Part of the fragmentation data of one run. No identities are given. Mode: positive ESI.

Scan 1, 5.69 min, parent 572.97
47.99,78 | 63.11,86 | 70.87,104 | 115.01,73 | 119.53,76 | 123.05,80 |
123.19,80 | 132.03,95 | 142.86,355 | 144.85,87 | 150.80,71 | 157.05,76 |
177.06,84 | 183.97,133 | 184.85,78 | 215.06,75 | 217.07,87 | 225.06,86 |
244.60,73 | 256.74,115 | 274.74,106 | 292.73,76 | 308.07,78 | 313.11,80 |
340.02,127 | 355.01,82 | 365.04,73 | 368.17,86 | 378.76,73 | 395.16,98 |
410.61,80 | 410.64,73 | 411.56,91 | 420.96,86 | 572.73,73 | 572.97,999

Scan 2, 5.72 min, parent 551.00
109.04,310 | 135.05,310 | 163.02,324 | 167.02,400 | 200.67,296 | 201.02,427 |
209.04,289 | 211.03,282 | 255.03,310 | 255.18,317 | 271.10,296 | 274.94,344 |
280.99,351 | 291.07,303 | 295.09,372 | 299.07,296 | 318.29,344 | 324.66,317 |
339.03,289 | 340.70,310 | 378.88,282 | 403.61,400 | 414.98,324 | 417.09,517 |
430.98,303 | 435.08,661 | 436.08,792 | 437.96,351 | 444.09,331 | 453.09,999 |
454.10,668 | 454.65,331 | 460.57,303 | 471.08,469 | 478.96,365 | 551.05,282

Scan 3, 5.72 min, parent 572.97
68.87,160 | 104.05,191 | 142.86,151 | 144.85,123 | 161.00,114 | 161.05,111 |
167.40,108 | 179.59,111 | 182.86,123 | 183.97,249 | 184.98,154 | 199.04,117 |
210.93,129 | 256.74,203 | 259.06,123 | 274.73,135 | 292.73,111 | 318.01,145 |
364.16,120 | 385.07,114 | 387.08,135 | 391.07,111 | 417.07,120 | 433.00,123 |
436.95,123 | 437.96,151 | 444.76,145 | 454.96,246 | 473.54,141 | 494.92,120 |
516.00,123 | 520.87,114 | 530.74,123 | 547.64,114 | 570.82,126 | 572.97,999

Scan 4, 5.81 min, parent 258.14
60.54,415 | 81.32,296 | 95.05,542 | 104.85,339 | 127.19,356 | 130.93,313 |
154.92,432 | 171.03,339 | 172.92,567 | 180.93,364 | 182.88,432 | 188.85,500 |
190.86,339 | 194.80,296 | 197.97,390 | 198.81,398 | 198.82,339 | 200.81,610 |
200.84,423 | 207.32,533 | 207.98,305 | 210.97,288 | 212.86,330 | 213.81,457 |
216.81,313 | 218.82,390 | 218.97,500 | 224.95,500 | 234.82,999 | 235.81,339 |
236.81,398 | 237.80,347 | 240.15,356 | 241.14,305 | 245.00,330 | 258.13,584

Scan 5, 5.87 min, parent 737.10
46.75,177 | 154.42,212 | 156.44,190 | 183.98,199 | 195.97,164 | 200.07,172 |
217.70,164 | 220.82,177 | 316.63,168 | 317.72,172 | 322.04,186 | 327.07,190 |
341.93,177 | 352.90,146 | 359.12,146 | 364.05,155 | 368.01,141 | 407.02,181 |
423.87,155 | 436.95,323 | 445.04,186 | 455.69,155 | 456.31,234 | 501.54,146 |
509.03,164 | 520.48,208 | 540.81,186 | 570.88,159 | 595.83,146 | 603.43,146 |
631.85,146 | 637.76,164 | 658.82,150 | 697.93,164 | 705.58,146 | 737.10,999

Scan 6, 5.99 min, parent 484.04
62.30,204 | 91.69,173 | 98.93,226 | 104.05,186 | 107.03,164 | 110.86,204 |
124.93,173 | 125.80,240 | 148.94,178 | 183.97,999 | 184.98,169 | 232.92,160 |
234.96,186 | 257.96,173 | 292.00,204 | 299.13,209 | 311.65,169 | 314.67,204 |
324.68,178 | 324.87,195 | 335.01,222 | 335.66,235 | 340.12,195 | 342.64,271 |
352.68,195 | 358.81,191 | 361.01,178 | 382.75,226 | 393.60,226 | 410.63,169 |
428.62,213 | 433.35,204 | 446.62,178 | 464.50,186 | 481.01,329 | 484.13,195

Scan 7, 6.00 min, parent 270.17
54.82,87 | 102.03,68 | 104.05,70 | 105.02,78 | 107.03,83 | 110.92,79 |
112.33,76 | 112.89,87 | 116.95,78 | 118.86,68 | 119.02,79 | 120.43,94 |
124.93,84 | 134.97,78 | 136.86,114 | 140.85,68 | 142.93,71 | 156.09,86 |
157.10,76 | 158.10,999 | 159.46,76 | 172.86,143 | 179.90,75 | 194.81,76 |
201.90,70 | 208.00,75 | 208.81,73 | 214.90,71 | 216.86,83 | 228.79,70 |
230.94,86 | 234.83,78 | 239.81,81 | 260.94,70 | 263.78,75 | 270.17,632

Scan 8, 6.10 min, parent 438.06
85.14,175 | 88.80,146 | 98.93,137 | 124.05,124 | 129.00,191 | 136.99,137 |
142.86,140 | 148.97,140 | 151.07,124 | 154.85,153 | 154.93,251 | 183.97,143 |
206.95,140 | 239.97,143 | 243.98,178 | 250.96,127 | 261.89,156 | 262.47,188 |
266.14,999 | 267.14,445 | 284.14,519 | 288.33,143 | 290.74,162 | 295.03,140 |
322.81,143 | 334.97,185 | 335.97,140 | 348.99,165 | 352.97,162 | 363.37,165 |
365.04,143 | 367.00,140 | 382.28,159 | 390.93,162 | 438.05,162 | 438.10,165

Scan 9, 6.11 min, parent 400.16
106.99,211 | 117.00,236 | 126.96,266 | 128.07,221 | 129.45,211 | 133.02,186 |
136.85,211 | 144.02,186 | 149.45,291 | 192.85,191 | 194.93,191 | 197.04,216 |
212.83,271 | 216.96,196 | 245.73,206 | 276.87,186 | 294.15,221 | 294.89,261 |
296.13,191 | 319.01,196 | 320.00,216 | 331.02,196 | 334.97,261 | 335.44,241 |
335.98,221 | 336.16,286 | 338.16,994 | 339.16,331 | 340.17,276 | 341.01,211 |
352.98,256 | 361.98,196 | 382.15,191 | 398.15,206 | 398.22,256 | 400.16,999

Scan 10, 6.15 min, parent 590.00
65.42,84 | 91.13,87 | 99.44,102 | 131.01,87 | 145.02,97 | 146.90,999 |
151.07,87 | 155.03,135 | 156.02,91 | 181.02,87 | 199.04,87 | 239.96,257 |
262.98,84 | 263.02,86 | 274.94,91 | 280.00,128 | 294.96,84 | 296.00,86 |
385.06,671 | 386.06,242 | 392.99,97 | 396.24,84 | 396.75,91 | 407.03,569 |
407.14,95 | 408.04,246 | 462.47,93 | 484.95,93 | 486.95,86 | 504.95,202 |
505.96,142 | 530.96,855 | 531.96,370 | 532.96,168 | 586.96,87 | 590.00,153

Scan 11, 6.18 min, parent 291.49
59.25,383 | 70.59,392 | 87.46,392 | 103.00,523 | 105.64,411 | 110.91,383 |
119.02,486 | 129.45,448 | 130.93,467 | 135.01,448 | 137.05,355 | 138.45,439 |
143.47,355 | 144.03,532 | 148.98,401 | 161.00,383 | 162.86,812 | 164.96,430 |
166.45,588 | 175.46,514 | 181.95,401 | 183.97,784 | 209.97,439 | 218.98,373 |
226.81,364 | 227.05,373 | 229.03,439 | 231.30,523 | 241.27,364 | 248.77,373 |
249.02,420 | 249.05,999 | 254.85,392 | 255.94,448 | 261.77,411 | 267.45,364

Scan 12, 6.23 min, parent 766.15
47.71,64 | 56.45,62 | 62.41,56 | 104.05,77 | 124.93,80 | 140.04,64 |
141.89,102 | 159.85,52 | 164.21,61 | 167.23,61 | 182.61,61 | 183.97,999 |
184.98,132 | 186.99,83 | 374.69,77 | 377.11,62 | 397.12,56 | 398.15,79 |
406.97,55 | 409.01,61 | 414.03,59 | 436.96,77 | 438.08,73 | 454.87,71 |
456.97,52 | 487.04,61 | 530.96,68 | 535.98,52 | 561.22,53 | 574.94,55 |
589.42,61 | 601.48,53 | 633.56,77 | 647.41,55 | 731.79,56 | 765.90,62

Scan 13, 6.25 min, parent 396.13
111.02,264 | 132.04,632 | 132.40,201 | 136.86,207 | 144.04,230 | 150.03,247 |
161.94,218 | 164.97,253 | 172.96,253 | 179.87,212 | 182.88,218 | 183.98,241 |
201.34,321 | 212.84,350 | 214.89,212 | 217.06,230 | 228.12,212 | 246.86,224 |
255.09,218 | 266.98,281 | 275.42,281 | 276.01,310 | 276.28,247 | 292.14,224 |
293.02,281 | 294.00,224 | 294.22,258 | 329.70,235 | 332.38,241 | 336.14,833 |
337.15,235 | 338.19,235 | 347.01,241 | 349.92,321 | 380.14,207 | 396.12,999

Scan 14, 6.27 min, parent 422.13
56.18,485 | 158.91,457 | 160.03,371 | 192.86,380 | 250.78,457 | 254.76,390 |
255.73,333 | 256.50,333 | 262.92,400 | 276.30,352 | 284.15,438 | 299.03,390 |
308.95,361 | 318.03,342 | 326.73,342 | 328.14,323 | 332.05,457 | 332.67,323 |
339.64,666 | 339.99,361 | 356.16,390 | 357.03,323 | 357.17,447 | 357.20,390 |
359.02,400 | 364.94,438 | 382.95,380 | 388.97,380 | 393.09,542 | 404.08,685 |
409.17,323 | 419.06,466 | 419.17,380 | 420.12,999 | 420.17,352 | 422.12,638

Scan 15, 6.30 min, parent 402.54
109.05,156 | 121.03,116 | 207.02,136 | 210.86,162 | 214.02,116 | 224.82,125 |
236.98,136 | 260.52,190 | 261.01,148 | 272.37,142 | 283.11,196 | 284.13,122 |
284.92,119 | 286.51,170 | 291.06,136 | 293.01,182 | 303.41,139 | 308.88,133 |
312.70,139 | 321.91,131 | 334.93,133 | 338.16,167 | 338.32,128 | 341.00,213 |
344.87,119 | 350.92,139 | 356.99,148 | 357.68,142 | 359.06,131 | 361.33,131 |
366.99,131 | 379.30,159 | 382.15,201 | 400.16,999 | 401.02,187 | 402.17,295

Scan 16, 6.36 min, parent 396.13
46.04,77 | 48.81,107 | 81.97,64 | 111.06,91 | 137.05,65 | 140.00,89 |
145.02,62 | 151.07,89 | 173.38,81 | 181.88,71 | 183.97,69 | 200.36,62 |
203.72,67 | 208.46,65 | 210.07,65 | 224.94,64 | 232.94,72 | 249.90,65 |
256.33,59 | 257.90,76 | 259.01,64 | 278.85,69 | 280.00,72 | 288.87,69 |
291.94,64 | 295.55,97 | 296.13,329 | 317.87,65 | 332.98,79 | 335.76,69 |
336.14,59 | 346.70,86 | 354.12,92 | 379.85,79 | 393.02,81 | 396.13,999

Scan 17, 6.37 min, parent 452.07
94.75,91 | 124.93,104 | 139.46,87 | 159.90,82 | 180.95,78 | 180.98,78 |
184.72,84 | 190.45,80 | 201.88,80 | 224.92,86 | 249.89,109 | 250.29,89 |
252.02,109 | 262.94,86 | 279.85,78 | 280.14,999 | 281.15,184 | 286.00,82 |
298.15,257 | 298.68,89 | 301.97,100 | 302.95,80 | 303.01,97 | 329.72,82 |
339.02,91 | 339.13,115 | 347.08,95 | 362.95,89 | 368.93,80 | 378.06,148 |
386.94,82 | 388.96,86 | 391.92,93 | 403.07,84 | 404.94,91 | 452.08,98

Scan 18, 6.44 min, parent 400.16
92.19,140 | 97.01,130 | 102.04,107 | 105.01,120 | 129.45,120 | 135.66,125 |
136.98,110 | 139.04,115 | 150.03,107 | 156.83,130 | 167.43,127 | 175.92,112 |
184.94,107 | 208.03,112 | 208.39,138 | 221.37,168 | 230.36,122 | 233.01,161 |
258.96,110 | 264.24,168 | 289.02,112 | 289.38,140 | 290.58,143 | 296.83,158 |
304.02,125 | 320.14,120 | 338.16,846 | 338.35,110 | 339.16,352 | 339.23,112 |
340.17,398 | 343.02,140 | 354.97,115 | 369.07,122 | 382.16,173 | 400.16,999

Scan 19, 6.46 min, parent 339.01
91.14,489 | 110.92,510 | 123.01,367 | 125.01,255 | 134.02,428 | 134.56,316 |
136.04,398 | 141.95,387 | 146.99,357 | 166.05,306 | 174.09,540 | 185.00,265 |
186.96,367 | 192.77,265 | 202.86,387 | 222.02,275 | 225.04,296 | 228.11,999 |
242.79,285 | 251.77,306 | 253.76,367 | 256.47,540 | 266.14,275 | 266.99,479 |
268.45,173 | 275.47,530 | 281.03,581 | 288.75,560 | 288.92,571 | 290.74,306 |
294.16,418 | 302.08,316 | 322.04,184 | 334.98,530 | 339.04,387 | 339.17,377

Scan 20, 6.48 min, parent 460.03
119.03,117 | 120.90,183 | 133.44,119 | 145.92,151 | 146.03,91 | 149.95,107 |
154.85,91 | 161.88,93 | 172.88,115 | 176.90,999 | 194.89,137 | 210.85,187 |
227.05,93 | 237.00,107 | 252.01,103 | 254.00,125 | 255.07,107 | 266.14,179 |
282.53,99 | 286.05,155 | 293.91,109 | 329.42,101 | 336.00,125 | 337.08,290 |
342.07,179 | 350.67,93 | 378.25,95 | 399.01,203 | 400.01,95 | 402.98,105 |
417.01,741 | 418.01,387 | 419.00,197 | 443.00,101 | 457.03,107 | 460.14,125

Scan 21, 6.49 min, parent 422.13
62.70,91 | 114.24,71 | 115.02,88 | 154.85,63 | 157.46,101 | 225.88,63 |
231.77,79 | 239.90,67 | 249.16,61 | 254.73,82 | 260.77,88 | 267.00,79 |
271.70,71 | 277.79,66 | 278.72,82 | 306.43,83 | 307.02,61 | 318.04,66 |
322.93,72 | 339.03,63 | 345.48,82 | 348.66,69 | 356.89,61 | 357.03,64 |
357.29,79 | 359.87,63 | 363.78,66 | 364.09,64 | 366.99,74 | 375.03,66 |
389.37,79 | 390.92,74 | 404.93,64 | 415.48,75 | 418.96,77 | 422.13,999

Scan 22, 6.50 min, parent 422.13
45.22,77 | 81.18,91 | 94.26,75 | 111.45,75 | 124.95,98 | 128.05,68 |
128.91,77 | 139.98,75 | 159.91,87 | 165.00,91 | 180.86,91 | 210.86,96 |
221.94,75 | 245.91,68 | 263.91,70 | 264.80,96 | 266.96,70 | 276.00,66 |
280.10,70 | 285.59,73 | 286.96,82 | 311.09,70 | 322.12,73 | 324.90,68 |
347.82,66 | 351.06,70 | 351.54,75 | 369.53,80 | 377.10,73 | 378.81,68 |
400.94,75 | 402.09,79 | 420.37,91 | 422.06,73 | 422.13,999 | 422.51,70

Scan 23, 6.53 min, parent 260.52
66.48,400 | 78.35,375 | 90.94,508 | 100.93,375 | 103.18,441 | 104.05,691 |
106.21,400 | 112.90,366 | 119.92,566 | 120.45,400 | 124.93,350 | 129.46,408 |
136.85,999 | 138.45,949 | 138.96,391 | 139.93,408 | 147.45,366 | 148.45,400 |
157.46,566 | 165.32,350 | 166.45,425 | 173.80,300 | 180.86,341 | 192.85,341 |
196.86,441 | 198.80,441 | 198.87,366 | 200.81,366 | 210.85,575 | 214.89,450 |
216.82,308 | 227.80,308 | 252.82,350 | 254.86,400 | 256.80,366 | 260.52,366

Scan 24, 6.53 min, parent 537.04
50.91,158 | 90.08,205 | 98.66,180 | 101.68,158 | 104.05,244 | 124.93,151 |
127.01,180 | 147.00,155 | 161.92,158 | 168.88,180 | 172.61,162 | 183.97,672 |
184.01,151 | 247.00,176 | 248.93,208 | 284.38,194 | 288.43,169 | 322.81,176 |
359.35,187 | 368.09,169 | 385.97,169 | 387.63,162 | 405.11,172 | 430.98,201 |
445.02,251 | 446.97,234 | 447.96,155 | 464.97,187 | 479.06,198 | 483.10,162 |
490.00,205 | 501.33,176 | 511.55,162 | 534.99,172 | 535.04,155 | 537.04,999

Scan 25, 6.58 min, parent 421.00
102.10,254 | 144.02,230 | 146.90,862 | 146.92,397 | 147.00,354 | 152.97,292 |
174.01,236 | 202.93,329 | 206.01,267 | 207.00,242 | 220.93,819 | 223.01,366 |
241.79,261 | 244.95,223 | 254.86,248 | 278.82,254 | 293.05,279 | 296.61,242 |
298.97,236 | 302.29,422 | 311.02,242 | 313.06,298 | 313.14,242 | 320.97,999 |
321.97,285 | 325.02,254 | 330.71,316 | 336.95,236 | 343.88,279 | 352.65,254 |
357.17,267 | 363.85,261 | 389.06,490 | 408.91,254 | 419.05,410 | 420.91,292

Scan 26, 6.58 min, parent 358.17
62.95,218 | 71.15,134 | 79.40,193 | 90.92,155 | 104.05,231 | 106.03,172 |
121.02,197 | 123.01,172 | 135.01,172 | 148.95,180 | 154.00,130 | 160.03,214 |
165.93,180 | 179.91,143 | 183.00,193 | 187.38,264 | 196.07,160 | 200.09,235 |
200.80,197 | 212.02,126 | 213.07,151 | 229.79,189 | 275.56,134 | 294.15,134 |
305.00,218 | 312.16,176 | 313.03,147 | 338.15,193 | 340.12,134 | 340.17,298 |
341.17,126 | 354.07,134 | 355.09,193 | 356.15,999 | 358.17,617 | 358.22,155

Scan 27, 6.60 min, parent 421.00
51.37,190 | 94.83,179 | 120.90,179 | 120.95,190 | 122.91,171 | 126.97,179 |
131.93,201 | 132.04,198 | 146.90,686 | 147.27,168 | 147.90,175 | 150.02,175 |
175.05,205 | 179.05,175 | 180.90,212 | 183.98,168 | 194.96,186 | 202.93,294 |
203.94,190 | 220.93,619 | 221.94,186 | 227.85,231 | 233.99,212 | 239.50,194 |
264.71,224 | 266.13,168 | 320.97,999 | 321.97,283 | 344.65,198 | 344.98,179 |
354.73,171 | 354.97,216 | 363.04,186 | 404.99,194 | 419.04,231 | 421.00,801

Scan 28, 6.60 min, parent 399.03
106.99,522 | 112.95,339 | 121.03,339 | 136.86,449 | 171.05,522 | 205.51,358 |
214.92,532 | 222.13,348 | 235.01,321 | 237.31,385 | 246.99,348 | 249.95,358 |
254.11,431 | 260.01,339 | 260.83,376 | 266.78,440 | 279.77,367 | 283.11,641 |
289.06,339 | 297.34,412 | 298.08,651 | 304.97,348 | 311.68,367 | 312.73,458 |
324.07,422 | 324.16,339 | 336.02,330 | 338.16,458 | 339.16,999 | 340.17,394 |
340.99,376 | 346.00,348 | 369.06,586 | 373.64,348 | 379.09,412 | 399.09,458

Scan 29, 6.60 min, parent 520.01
88.47,266 | 104.05,235 | 105.99,179 | 124.94,194 | 164.00,167 | 183.97,190 |
186.82,186 | 189.89,182 | 244.04,175 | 250.95,216 | 255.64,247 | 270.64,160 |
278.81,171 | 283.99,160 | 302.72,167 | 314.96,171 | 328.28,175 | 335.05,201 |
343.67,220 | 353.81,182 | 354.11,410 | 386.96,179 | 405.79,175 | 406.75,163 |
415.03,627 | 433.03,999 | 434.04,448 | 435.05,171 | 443.04,175 | 453.76,190 |
459.03,334 | 478.93,163 | 517.02,171 | 517.10,224 | 520.01,205 | 520.01,277

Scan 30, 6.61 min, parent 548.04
84.14,164 | 104.05,169 | 105.74,160 | 113.87,160 | 124.93,354 | 129.06,214 |
146.03,222 | 165.01,193 | 172.93,177 | 177.07,210 | 179.04,169 | 183.97,999 |
184.98,234 | 195.97,177 | 230.82,181 | 256.12,222 | 277.03,201 | 278.96,181 |
280.44,222 | 302.05,189 | 333.10,164 | 339.06,169 | 354.68,164 | 358.11,164 |
376.05,230 | 407.09,555 | 408.11,304 | 455.25,210 | 455.94,173 | 474.03,255 |
486.94,160 | 493.95,206 | 507.28,164 | 545.00,160 | 545.99,169 | 548.14,214

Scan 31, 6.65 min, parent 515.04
104.05,326 | 105.06,163 | 154.92,139 | 183.97,139 | 192.91,136 | 198.92,143 |
218.80,150 | 236.97,156 | 252.83,163 | 264.58,133 | 276.31,139 | 277.04,160 |
280.97,136 | 294.47,166 | 316.85,187 | 322.99,173 | 334.10,133 | 353.12,156 |
353.16,133 | 359.39,133 | 362.02,160 | 364.35,146 | 369.65,146 | 373.00,136 |
375.64,166 | 398.47,150 | 405.01,133 | 412.93,146 | 419.06,133 | 437.09,133 |
457.02,452 | 459.03,459 | 473.01,170 | 474.07,133 | 498.13,150 | 515.04,999

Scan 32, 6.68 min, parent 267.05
57.87,152 | 65.39,207 | 82.69,152 | 94.36,159 | 95.04,207 | 102.87,289 |
104.05,178 | 110.92,155 | 112.23,240 | 113.92,189 | 114.89,152 | 116.87,192 |
117.44,170 | 118.85,618 | 121.02,152 | 124.93,170 | 131.97,174 | 136.83,215 |
136.86,999 | 137.09,152 | 147.48,204 | 154.86,603 | 156.89,196 | 161.97,163 |
172.86,440 | 178.71,170 | 180.86,215 | 182.91,155 | 187.84,166 | 192.85,163 |
208.90,152 | 209.76,152 | 212.87,174 | 214.88,222 | 218.97,152 | 226.97,159

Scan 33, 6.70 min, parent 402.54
119.02,248 | 165.98,363 | 172.97,280 | 216.04,255 | 225.98,350 | 226.07,344 |
244.93,305 | 246.50,337 | 261.02,261 | 263.50,267 | 269.51,280 | 277.11,331 |
280.15,318 | 285.11,274 | 287.96,344 | 290.08,286 | 291.99,286 | 293.00,261 |
296.96,267 | 309.46,248 | 311.07,280 | 334.21,274 | 335.01,255 | 340.99,649 |
341.18,318 | 341.99,261 | 345.03,280 | 346.00,261 | 349.72,293 | 351.18,248 |
359.00,293 | 361.00,312 | 367.33,286 | 370.07,356 | 377.98,299 | 402.17,999

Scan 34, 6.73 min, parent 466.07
101.63,159 | 104.05,149 | 121.25,152 | 155.95,132 | 179.09,156 | 184.96,149 |
232.41,176 | 244.93,159 | 257.90,142 | 264.48,139 | 272.00,207 | 280.17,132 |
280.77,146 | 292.10,149 | 292.13,146 | 294.15,999 | 306.99,149 | 311.14,159 |
312.15,173 | 325.04,169 | 337.00,135 | 350.71,142 | 352.87,142 | 354.88,176 |
375.08,152 | 383.94,139 | 393.09,142 | 407.03,146 | 409.12,135 | 418.00,173 |
419.95,281 | 437.07,166 | 449.57,142 | 463.06,244 | 464.05,240 | 466.08,173

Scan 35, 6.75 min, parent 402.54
59.32,207 | 60.25,138 | 106.55,200 | 136.85,152 | 154.05,145 | 163.90,155 |
176.91,165 | 183.12,165 | 218.95,165 | 220.82,169 | 235.87,138 | 242.13,172 |
256.41,158 | 259.51,224 | 260.52,190 | 268.91,179 | 278.53,165 | 288.76,155 |
293.00,251 | 293.02,155 | 309.98,193 | 311.86,179 | 313.89,138 | 320.02,145 |
325.53,155 | 338.39,186 | 340.18,176 | 340.99,496 | 342.00,365 | 344.01,155 |
344.05,158 | 346.00,169 | 369.05,155 | 371.03,152 | 401.02,145 | 402.17,999

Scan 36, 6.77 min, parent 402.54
97.21,233 | 104.05,333 | 122.03,173 | 129.52,165 | 135.05,189 | 162.85,193 |
166.10,177 | 183.98,165 | 187.97,185 | 211.53,189 | 232.60,180 | 253.50,193 |
254.49,177 | 267.14,185 | 268.01,201 | 290.05,193 | 293.01,273 | 294.01,165 |
312.88,165 | 315.76,169 | 331.05,173 | 332.76,177 | 340.93,189 | 340.99,405 |
341.03,261 | 341.67,173 | 341.99,309 | 343.00,249 | 344.31,173 | 357.02,156 |
399.97,169 | 400.09,417 | 400.15,173 | 400.98,160 | 402.17,999 | 402.54,177

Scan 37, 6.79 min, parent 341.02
52.61,824 | 81.97,158 | 93.02,929 | 117.16,719 | 124.39,666 | 136.86,771 |
143.25,806 | 154.85,859 | 157.01,631 | 174.10,789 | 176.97,789 | 177.94,596 |
187.05,579 | 195.98,456 | 198.83,421 | 200.78,526 | 204.22,421 | 207.93,701 |
212.12,701 | 212.81,543 | 228.86,841 | 238.84,543 | 242.79,543 | 244.78,596 |
266.97,386 | 270.75,719 | 282.28,999 | 286.16,596 | 296.16,701 | 298.81,579 |
309.00,648 | 311.08,719 | 317.08,841 | 322.17,806 | 326.17,736 | 341.08,508

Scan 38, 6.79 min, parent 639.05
103.11,255 | 104.05,255 | 125.03,202 | 149.79,276 | 174.95,207 | 183.97,361 |
238.02,239 | 289.77,229 | 294.71,213 | 299.05,292 | 300.97,213 | 309.04,229 |
319.02,239 | 320.03,239 | 321.02,207 | 327.91,207 | 331.00,244 | 363.97,234 |
365.01,202 | 366.15,239 | 380.15,255 | 407.94,324 | 441.06,207 | 453.02,213 |
465.02,197 | 547.03,202 | 550.06,229 | 551.97,266 | 560.02,213 | 578.76,234 |
615.80,260 | 636.03,234 | 637.05,260 | 637.49,276 | 638.98,239 | 639.06,999

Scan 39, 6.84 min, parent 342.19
62.66,86 | 88.43,80 | 105.01,90 | 105.71,114 | 106.99,86 | 109.57,90 |
119.03,80 | 121.14,88 | 134.87,72 | 142.08,116 | 162.86,72 | 173.30,78 |
173.56,74 | 173.61,126 | 174.09,539 | 175.09,103 | 189.15,109 | 193.00,95 |
207.98,107 | 212.12,120 | 212.80,88 | 218.67,105 | 227.13,80 | 227.63,72 |
227.95,84 | 230.13,114 | 232.84,76 | 247.81,101 | 258.97,80 | 273.44,90 |
284.96,99 | 295.93,84 | 297.00,90 | 324.18,93 | 342.07,82 | 342.19,999

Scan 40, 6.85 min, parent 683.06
128.88,469 | 164.02,371 | 183.97,354 | 194.01,407 | 201.06,336 | 280.83,310 |
285.52,451 | 293.00,345 | 300.97,504 | 302.04,336 | 314.17,389 | 340.01,345 |
352.13,416 | 366.14,645 | 372.08,318 | 388.04,345 | 393.02,424 | 406.06,354 |
413.04,407 | 438.95,371 | 479.69,451 | 496.52,362 | 500.52,407 | 502.38,469 |
504.60,424 | 554.49,354 | 565.97,477 | 596.95,345 | 622.05,371 | 639.09,345 |
679.15,327 | 680.06,442 | 681.02,345 | 681.45,362 | 682.98,354 | 683.06,999

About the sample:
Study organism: Bryozoans and Tunicates
MS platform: maXis
Preparation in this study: Extracted with ethyl acetate and methanol; UPLC-MS/MS on a Bruker maXis qTOF.
Study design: Benthic interaction samples (mostly bryozoans and tunicates) were collected from ARMS plates in Moorea.
Extract: ethyl acetate and methanol
Method: UPLC-MS/MS qTOF maXis
Setting: ARMS plates, Moorea, Pacific Ocean
Dataset: Moorea Interactions 2014 UPLC-MS/MS qTOF Maxis
